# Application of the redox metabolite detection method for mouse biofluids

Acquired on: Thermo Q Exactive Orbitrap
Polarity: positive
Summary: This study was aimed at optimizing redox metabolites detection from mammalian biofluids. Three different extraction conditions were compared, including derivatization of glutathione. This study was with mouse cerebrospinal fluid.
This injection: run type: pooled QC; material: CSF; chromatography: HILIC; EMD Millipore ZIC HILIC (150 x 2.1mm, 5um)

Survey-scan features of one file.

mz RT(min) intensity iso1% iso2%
74.096 0.17 4.8e7 5 -
139.123 0.17 7.8e5 - -
74.094 0.19 3.3e5 - -
74.096 0.24 3.9e7 6 -
74.098 0.29 4.7e5 - -
130.159 0.32 1.8e6 - -
74.096 0.39 3.7e7 - -
130.159 0.57 2.0e6 - -
114.091 0.57 6.5e5 - -
74.096 0.90 2.0e7 - -
74.096 1.12 1.9e7 - -
130.159 1.12 2.9e6 - -
114.091 1.12 5.9e5 - -
74.096 1.17 1.5e7 - -
114.091 1.22 5.6e5 - -
130.159 1.62 1.4e6 - -
102.128 1.62 7.3e5 - -
74.096 1.65 9.8e6 - -
74.096 1.73 9.2e6 - -
339.311 1.75 6.6e4 - -
74.096 1.83 8.9e6 - -
628.193 1.83 6.0e4 48 -
371.101 1.85 7.0e4 - -
442.037 1.90 3.4e5 20 -
536.165 1.90 3.2e5 52 29
610.183 1.90 2.3e5 57 44
468.974 1.90 1.5e5 19 -
474.009 1.90 1.3e5 20 -
684.201 1.90 1.2e5 67 63
502.040 1.90 8.5e4 - -
470.068 1.90 8.0e4 - -
223.063 1.90 5.8e4 - -
74.096 1.93 8.8e6 - -
393.285 1.93 2.1e6 23 3
449.348 1.93 1.7e6 28 5
376.259 1.93 7.3e5 20 3
421.317 1.93 5.5e5 23 -
454.958 1.93 1.2e5 - -
758.220 1.93 8.7e4 70 -
459.993 1.93 7.1e4 - -
130.159 1.95 1.0e6 - -
304.175 1.95 1.5e5 16 -
428.021 1.95 1.2e5 - -
237.196 2.05 2.1e5 - -
114.091 2.10 6.4e5 - -
236.149 2.10 8.0e4 - -
192.138 2.10 7.6e4 - -
115.112 2.10 6.5e4 - -
228.195 2.13 2.4e5 - -
113.060 2.13 2.2e5 - -
219.122 2.13 1.2e5 - -
217.107 2.13 6.1e4 - -
102.128 2.15 6.9e5 - -
238.110 2.15 1.4e5 - -
74.096 2.18 9.0e6 5 -
220.088 2.18 1.2e5 - -
248.076 2.18 7.9e4 - -
238.115 2.18 7.4e4 - -
235.089 2.18 7.4e4 - -
238.099 2.20 3.0e7 14 33
74.098 2.20 6.5e4 - -
239.097 2.23 1.4e5 - -
249.115 2.23 1.2e5 - -
214.180 2.23 6.8e4 - -
74.096 2.25 8.2e6 5 -
125.015 2.25 6.5e5 8 31
179.062 2.25 2.7e5 16 31
226.180 2.25 2.1e5 15 -
244.190 2.25 1.9e5 - -
289.248 2.25 6.6e4 - -
238.199 2.25 6.0e4 - -
432.279 2.28 6.0e4 - -
224.083 2.30 6.1e6 13 32
207.057 2.30 1.1e6 11 32
254.094 2.33 5.8e5 14 32
75.100 2.33 3.8e5 - -
388.253 2.33 8.3e4 - -
222.068 2.33 6.3e4 - -
230.065 2.35 2.6e5 14 -
136.105 2.35 9.5e4 - -
251.084 2.35 8.7e4 - -
212.164 2.35 5.9e4 - -
344.227 2.38 1.0e5 - -
281.134 2.38 6.6e4 - -
74.096 2.40 6.9e6 - -
218.066 2.40 2.6e5 13 -
300.201 2.43 1.3e5 - -
535.022 2.43 1.3e5 - -
283.174 2.43 7.4e4 - -
325.970 2.43 5.8e4 - -
239.066 2.45 4.0e6 10 -
192.159 2.45 1.3e6 10 -
130.159 2.45 1.0e6 - -
102.128 2.45 6.3e5 - -
239.148 2.45 5.0e5 - -
238.082 2.45 3.5e5 - -
235.099 2.45 2.6e5 14 32
149.071 2.45 1.8e5 - -
222.097 2.45 1.6e5 - -
325.102 2.45 1.5e5 - -
195.076 2.45 1.3e5 - -
256.175 2.45 1.2e5 - -
242.066 2.45 1.2e5 - -
185.056 2.45 8.3e4 - -
350.107 2.45 8.0e4 - -
223.052 2.45 7.5e4 - -
283.030 2.48 2.6e5 - -
211.045 2.48 1.0e5 - -
203.055 2.48 9.4e4 - -
244.081 2.48 5.9e4 - -
242.094 2.53 6.7e4 - -
308.952 2.53 6.7e4 - -
240.078 2.55 3.8e6 12 32
195.123 2.55 8.5e5 8 -
195.057 2.55 1.8e5 19 26
177.046 2.55 6.4e4 - -
240.180 2.58 8.9e4 - -
205.041 2.58 6.2e4 - -
114.091 2.61 6.1e5 - -
427.959 2.61 8.6e4 - -
221.110 2.63 2.2e6 14 5
237.105 2.63 8.4e4 - -
130.159 2.66 1.0e6 - -
141.066 2.66 1.3e5 - -
211.180 2.66 9.7e4 - -
514.931 2.66 6.9e4 - -
167.081 2.68 4.6e5 9 -
251.094 2.68 1.8e5 16 33
199.071 2.68 1.1e5 - -
181.026 2.68 9.9e4 - -
169.097 2.73 9.0e4 - -
268.960 2.76 3.5e5 - -
229.031 2.76 1.5e5 - -
74.096 2.83 5.3e6 6 -
127.050 2.86 8.1e5 7 -
95.024 2.86 5.9e4 - -
130.159 2.88 1.1e6 - -
151.096 2.88 9.8e5 7 -
170.045 2.88 2.5e5 - -
168.123 2.88 2.3e5 - -
188.055 2.88 1.6e5 - -
251.123 2.88 8.3e4 - -
171.076 2.91 1.4e5 - -
206.066 3.01 7.3e4 - -
157.061 3.08 1.4e5 - -
166.097 3.08 9.2e4 - -
415.042 3.08 7.1e4 - -
504.887 3.08 6.3e4 - -
74.096 3.11 5.1e6 - -
144.982 3.11 5.0e5 5 44
102.055 3.11 1.6e5 - -
130.159 3.13 1.0e6 - -
102.128 3.13 4.4e5 - -
482.905 3.13 5.8e4 - -
74.096 3.16 5.1e6 - -
155.081 3.16 3.0e5 8 -
253.191 3.16 1.9e5 13 -
256.092 3.16 1.2e5 - -
477.950 3.18 4.5e5 19 17
123.055 3.21 9.7e5 7 -
74.096 3.28 4.7e6 - -
153.066 3.28 2.4e5 - -
472.915 3.31 2.7e5 15 16
120.065 3.31 5.8e4 - -
141.066 3.36 6.7e4 - -
900.857 3.38 1.9e5 35 28
130.159 3.41 1.1e6 - -
178.122 3.41 1.1e5 - -
532.014 3.41 9.7e4 - -
474.009 3.43 3.6e6 20 12
114.091 3.43 5.7e5 - -
449.968 3.43 8.7e4 - -
873.920 3.43 8.7e4 34 41
878.876 3.46 5.7e5 36 34
868.886 3.46 1.4e5 40 31
445.951 3.46 1.0e5 - -
466.907 3.48 8.2e5 17 20
440.943 3.48 1.2e5 - -
187.071 3.48 7.3e4 - -
523.955 3.48 6.0e4 - -
445.977 3.51 1.4e7 16 12
450.932 3.51 3.7e6 17 13
139.050 3.51 1.7e5 - -
410.940 3.51 1.4e5 25 20
392.118 3.51 1.2e5 - -
300.091 3.51 9.3e4 - -
846.903 3.53 5.0e5 32 30
121.039 3.53 1.9e5 - -
272.060 3.56 1.4e5 - -
836.913 3.56 1.4e5 48 23
240.178 3.56 7.2e4 - -
114.091 3.58 5.6e5 - -
347.060 3.58 7.1e4 - -
130.159 3.61 8.9e5 - -
188.055 3.61 9.3e4 - -
364.087 3.61 6.1e4 - -
214.091 3.61 6.0e4 - -
74.096 3.63 3.3e6 - -
239.175 3.63 4.3e5 - -
185.092 3.66 3.8e6 9 1
167.081 3.66 2.7e5 9 -
149.071 3.68 9.2e4 - -
809.977 3.80 7.9e5 39 -
127.086 3.80 3.2e5 8 -
74.096 3.83 3.4e6 - -
113.071 3.83 1.3e6 7 2
114.091 3.83 5.8e5 - -
413.976 3.83 2.3e5 - -
413.982 3.83 2.3e5 - -
817.932 3.83 1.5e5 - -
213.087 3.83 6.3e4 - -
118.122 3.88 1.0e5 - -
414.005 3.92 3.6e7 17 8
257.076 3.92 2.9e6 - -
378.968 3.92 3.1e5 16 -
443.040 3.92 1.1e5 - -
150.112 3.95 1.5e5 - -
114.091 3.97 5.4e5 - -
258.079 4.00 3.4e5 - -
491.982 4.00 2.0e5 - -
442.036 4.02 5.8e5 - -
811.974 4.02 1.7e5 35 -
414.042 4.02 8.5e4 - -
396.979 4.02 6.7e4 - -
414.028 4.05 1.3e5 - -
418.960 4.07 5.3e6 16 8
814.932 4.07 2.0e6 34 22
130.159 4.07 8.7e5 - -
343.113 4.07 1.2e5 - -
90.548 4.07 6.3e4 - -
327.077 4.07 5.8e4 - -
172.060 4.12 1.4e5 - -
398.976 4.14 1.2e5 19 -
268.103 4.17 6.5e5 11 -
434.934 4.19 5.6e5 16 14
230.065 4.19 8.7e4 - -
380.241 4.19 6.2e4 - -
180.086 4.22 5.4e5 7 -
450.933 4.27 6.7e4 - -
220.118 4.32 8.4e5 10 -
114.091 4.32 5.1e5 - -
157.097 4.32 6.8e4 - -
852.887 4.32 5.9e4 - -
836.914 4.34 3.4e5 41 22
74.096 4.42 2.9e6 - -
130.159 4.42 9.6e5 - -
143.081 4.44 4.9e5 8 -
157.170 4.44 1.5e5 - -
930.847 4.44 8.3e4 - -
573.491 4.44 7.4e4 - -
905.834 4.44 6.1e4 - -
289.055 4.46 2.0e5 - -
217.082 4.56 1.4e5 - -
334.113 4.56 1.0e5 - -
297.180 4.56 5.9e4 - -
114.091 4.59 5.2e5 - -
904.830 4.64 1.0e5 - -
130.159 4.71 9.5e5 - -
114.066 4.71 5.7e5 6 -
572.488 4.71 1.9e5 - -
284.196 4.71 1.4e5 - -
476.394 4.71 7.7e4 - -
129.105 4.76 5.2e5 - -
188.055 4.76 6.0e4 - -
415.098 4.81 2.5e5 17 -
437.080 4.81 1.5e5 18 -
408.971 4.81 8.2e4 - -
128.101 4.84 6.3e4 - -
931.850 4.84 6.2e4 - -
129.105 4.86 8.2e5 - -
176.113 4.89 1.6e6 - -
120.081 4.89 2.9e5 13 -
201.087 4.89 1.5e5 - -
448.290 4.89 7.7e4 - -
166.086 4.91 5.7e5 9 -
74.096 4.94 2.6e6 - -
464.373 4.94 1.3e5 - -
175.110 4.94 1.2e5 - -
158.118 4.94 9.1e4 - -
130.159 4.96 9.6e5 - -
492.404 4.96 8.1e4 - -
74.096 5.04 2.3e6 - -
436.341 5.17 1.8e5 - -
339.264 5.17 5.8e4 - -
440.943 5.19 3.0e5 - -
148.060 5.24 2.4e5 - -
137.046 5.27 6.7e5 7 -
74.096 5.29 2.6e6 - -
114.091 5.29 5.3e5 - -
130.159 5.42 9.7e5 - -
173.092 5.42 3.2e5 - -
129.066 5.49 1.1e5 - -
407.269 5.52 1.5e5 - -
111.055 5.52 9.9e4 - -
144.102 5.52 9.0e4 - -
132.102 5.57 1.3e5 - -
410.968 5.79 8.8e4 17 -
165.051 5.79 6.1e4 - -
74.096 5.84 1.6e6 - -
367.005 5.84 6.3e4 - -
130.159 5.87 1.2e6 - -
204.123 5.89 2.2e5 - -
181.028 5.89 6.4e4 - -
269.088 5.92 7.2e4 - -
137.046 5.94 2.4e5 - -
291.069 5.94 7.1e4 - -
139.119 5.99 7.8e5 - -
414.005 5.99 1.4e5 - -
418.961 5.99 1.4e5 - -
92.110 5.99 9.7e4 - -
271.092 5.99 8.5e4 - -
173.056 5.99 6.3e4 - -
130.159 6.09 1.1e6 - -
118.086 6.12 3.1e5 5 -
114.091 6.14 5.1e5 - -
133.032 6.17 7.4e4 - -
156.072 6.22 7.5e5 - -
150.058 6.22 3.4e5 6 -
192.050 6.22 3.4e5 7 -
138.048 6.22 2.6e5 - -
414.005 6.25 4.8e5 - -
190.107 6.25 3.1e5 9 -
205.097 6.25 1.7e5 14 -
188.070 6.25 1.6e5 - -
189.087 6.25 1.5e5 - -
130.050 6.25 1.3e5 - -
238.099 6.25 1.1e5 - -
257.076 6.25 9.4e4 - -
102.055 6.25 7.1e4 - -
172.060 6.25 6.6e4 - -
170.970 6.30 1.6e5 - -
233.003 6.32 1.2e5 - -
130.159 6.35 7.9e5 - -
74.096 6.37 2.6e6 - -
203.102 6.37 3.7e5 8 -
139.050 6.37 3.2e5 6 -
414.005 6.37 1.2e5 - -
418.961 6.37 9.0e4 - -
159.076 6.57 5.8e4 - -
244.092 6.60 6.8e4 - -
112.050 6.60 6.3e4 - -
174.998 6.67 1.8e5 - -
139.018 6.70 8.2e4 - -
229.154 6.70 7.9e4 - -
217.082 6.85 8.5e4 - -
130.159 6.92 8.6e5 - -
185.165 6.92 5.9e4 - -
114.091 7.05 4.9e5 - -
128.953 7.05 3.6e5 - -
170.092 7.05 1.3e5 - -
77.091 7.05 5.8e4 - -
120.065 7.07 3.5e5 - -
124.100 7.07 2.7e5 - -
139.018 7.07 8.8e4 - -
144.927 7.07 6.6e4 - -
118.086 7.10 9.3e4 - -
122.084 7.20 4.3e5 - -
128.953 7.20 3.1e5 - -
139.018 7.25 8.3e4 - -
150.998 7.28 1.0e5 - -
208.045 7.30 8.5e4 - -
230.027 7.33 1.5e5 - -
190.034 7.33 1.0e5 - -
225.071 7.33 1.0e5 - -
121.081 7.40 6.0e4 - -
122.084 7.43 1.7e6 - -
116.071 7.43 8.0e4 - -
136.076 7.43 6.2e4 - -
114.091 7.45 5.3e5 - -
75.076 7.45 7.4e4 - -
170.092 7.45 7.2e4 - -
174.085 7.48 1.3e5 - -
192.108 7.50 6.0e5 - -
182.081 7.50 2.4e5 12 -
165.055 7.50 6.6e4 - -
236.014 7.53 3.5e5 - -
145.099 7.53 1.3e5 - -
197.975 7.53 7.6e4 - -
139.018 7.60 9.3e4 - -
122.081 7.70 1.9e5 - -
209.003 7.78 2.4e5 - -
130.159 7.83 8.1e5 - -
395.017 7.85 5.8e4 - -
278.086 7.88 5.9e4 - -
203.066 7.90 2.2e5 - -
185.056 7.93 6.7e4 - -
162.112 7.95 6.0e5 8 -
89.035 7.95 1.4e5 - -
367.022 7.95 7.5e4 - -
212.095 7.98 1.2e6 - -
130.159 7.98 8.3e5 - -
194.085 7.98 7.7e4 - -
160.133 7.98 7.6e4 - -
414.006 7.98 6.0e4 - -
263.000 8.00 7.2e4 - -
284.981 8.03 1.0e5 - -
172.067 8.05 4.0e5 - -
166.053 8.05 1.6e5 - -
175.108 8.05 9.7e4 - -
194.049 8.05 8.0e4 - -
